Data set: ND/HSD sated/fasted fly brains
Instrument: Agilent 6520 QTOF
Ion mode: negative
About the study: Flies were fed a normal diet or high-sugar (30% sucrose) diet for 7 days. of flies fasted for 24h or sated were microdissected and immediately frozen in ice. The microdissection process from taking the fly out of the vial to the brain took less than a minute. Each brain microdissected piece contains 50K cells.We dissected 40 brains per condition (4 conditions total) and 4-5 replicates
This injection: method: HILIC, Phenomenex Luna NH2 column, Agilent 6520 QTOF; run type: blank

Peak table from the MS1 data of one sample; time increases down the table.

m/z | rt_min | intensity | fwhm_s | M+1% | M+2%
866.007 | 3.44 | 5.8e2 | 18 | - | -
855.985 | 3.44 | 5.7e2 | 17 | - | -
234.921 | 3.46 | 1.1e3 | 36 | - | -
310.904 | 3.46 | 6.3e2 | 9 | - | -
209.934 | 3.46 | 5.5e2 | 12 | - | -
227.200 | 3.47 | 8.0e2 | 25 | - | -
227.203 | 3.49 | 6.8e2 | 15 | - | -
212.074 | 3.51 | 5.9e2 | 8 | - | -
274.882 | 3.54 | 5.8e2 | 13 | - | -
254.957 | 3.56 | 5.5e2 | 13 | - | -
332.909 | 3.57 | 6.3e2 | 14 | - | -
150.939 | 3.61 | 7.7e2 | 6 | - | -
380.900 | 3.61 | 6.0e2 | 24 | - | -
254.901 | 3.62 | 8.6e2 | 9 | - | -
257.924 | 3.66 | 8.7e2 | 51 | - | -
186.971 | 3.69 | 8.8e2 | 9 | - | -
114.925 | 3.69 | 7.9e2 | 26 | - | -
352.854 | 3.69 | 7.6e2 | 53 | - | -
314.902 | 3.71 | 6.2e2 | 10 | - | -
855.976 | 3.71 | 5.9e2 | 19 | - | -
272.882 | 3.71 | 5.6e2 | 10 | - | -
881.023 | 3.72 | 6.0e2 | 71 | - | -
265.145 | 3.72 | 5.7e2 | 9 | - | -
352.858 | 3.74 | 8.3e2 | 12 | - | -
174.057 | 3.74 | 5.5e2 | 18 | - | -
1042.041 | 3.76 | 8.1e2 | 96 | - | -
214.911 | 3.76 | 6.3e2 | 8 | - | -
335.901 | 3.77 | 1.1e3 | 54 | - | -
396.861 | 3.79 | 1.3e3 | 23 | - | -
152.932 | 3.79 | 7.1e2 | 15 | - | -
134.972 | 3.81 | 9.1e2 | 24 | - | -
280.982 | 3.81 | 7.8e2 | 10 | - | -
241.216 | 3.81 | 5.5e2 | 52 | - | -
199.169 | 3.82 | 1.2e3 | 43 | - | -
233.923 | 3.82 | 1.0e3 | 60 | - | -
138.939 | 3.82 | 9.8e2 | 16 | - | -
338.895 | 3.82 | 8.6e2 | 42 | - | -
150.936 | 3.82 | 7.5e2 | 19 | - | -
706.994 | 3.82 | 7.1e2 | 64 | - | -
94.981 | 3.82 | 7.0e2 | 45 | - | -
68.995 | 3.82 | 6.9e2 | 9 | - | -
281.247 | 3.82 | 5.9e2 | 36 | - | -
230.916 | 3.82 | 5.8e2 | 10 | - | -
254.902 | 3.84 | 1.1e3 | 5 | - | -
288.911 | 3.84 | 1.1e3 | 15 | - | -
234.926 | 3.84 | 7.6e2 | 9 | - | -
275.105 | 3.84 | 6.6e2 | 19 | - | -
263.052 | 3.84 | 6.1e2 | 9 | - | -
176.928 | 3.86 | 1.1e3 | 35 | - | -
358.880 | 3.86 | 7.6e2 | 18 | - | -
673.171 | 3.86 | 7.4e2 | 13 | - | -
318.888 | 3.86 | 6.6e2 | 10 | - | -
339.033 | 3.86 | 6.5e2 | 14 | - | -
173.076 | 3.86 | 6.3e2 | 41 | - | -
259.918 | 3.86 | 6.0e2 | 18 | - | -
312.906 | 3.87 | 1.2e3 | 102 | - | -
253.019 | 3.87 | 8.9e2 | 39 | - | -
330.916 | 3.87 | 8.8e2 | 15 | - | -
135.970 | 3.87 | 8.0e2 | 29 | - | -
212.912 | 3.87 | 7.8e2 | 50 | - | -
260.916 | 3.87 | 5.6e2 | 8 | - | -
417.072 | 3.89 | 1.1e3 | 7 | - | -
138.019 | 3.89 | 8.1e2 | 27 | - | -
321.209 | 3.89 | 7.3e2 | 11 | - | -
388.813 | 3.92 | 7.2e2 | 16 | - | -
235.181 | 3.94 | 9.2e2 | 41 | - | -
337.205 | 3.96 | 6.4e2 | 6 | - | -
605.995 | 3.96 | 6.2e2 | 41 | - | -
120.038 | 3.97 | 1.3e3 | 18 | - | -
310.897 | 3.99 | 8.7e2 | 13 | - | -
138.942 | 3.99 | 7.9e2 | 17 | - | -
354.854 | 4.01 | 5.5e2 | 79 | - | -
368.977 | 4.02 | 8.2e2 | 17 | - | -
307.194 | 4.02 | 8.1e2 | 4 | - | -
417.076 | 4.04 | 1.1e3 | 10 | - | -
253.017 | 4.04 | 7.5e2 | 11 | - | -
212.073 | 4.04 | 6.5e2 | 21 | - | -
325.028 | 4.04 | 6.3e2 | 17 | - | -
250.144 | 4.04 | 5.6e2 | 20 | - | -
380.969 | 4.04 | 5.6e2 | 11 | - | -
312.908 | 4.06 | 1.1e3 | 9 | - | -
271.087 | 4.06 | 6.4e2 | 13 | - | -
464.269 | 4.06 | 6.2e2 | 8 | - | -
794.009 | 4.07 | 7.0e2 | 79 | - | -
368.973 | 4.09 | 7.2e2 | 9 | - | -
807.990 | 4.09 | 7.2e2 | 45 | - | -
1010.027 | 4.09 | 6.9e2 | 79 | - | -
263.048 | 4.09 | 6.4e2 | 28 | - | -
205.160 | 4.09 | 6.1e2 | 15 | - | -
257.925 | 4.16 | 7.2e2 | 47 | - | -
272.882 | 4.16 | 5.9e2 | 24 | - | -
254.906 | 4.17 | 7.9e2 | 27 | - | -
211.066 | 4.17 | 5.5e2 | 17 | - | -
353.203 | 4.17 | 5.4e2 | 7 | - | -
227.204 | 4.19 | 9.0e2 | 10 | - | -
352.855 | 4.21 | 5.6e2 | 12 | - | -
330.912 | 4.22 | 7.6e2 | 24 | - | -
380.902 | 4.22 | 6.7e2 | 28 | - | -
727.997 | 4.22 | 5.6e2 | 7 | - | -
969.004 | 4.24 | 8.5e2 | 79 | - | -
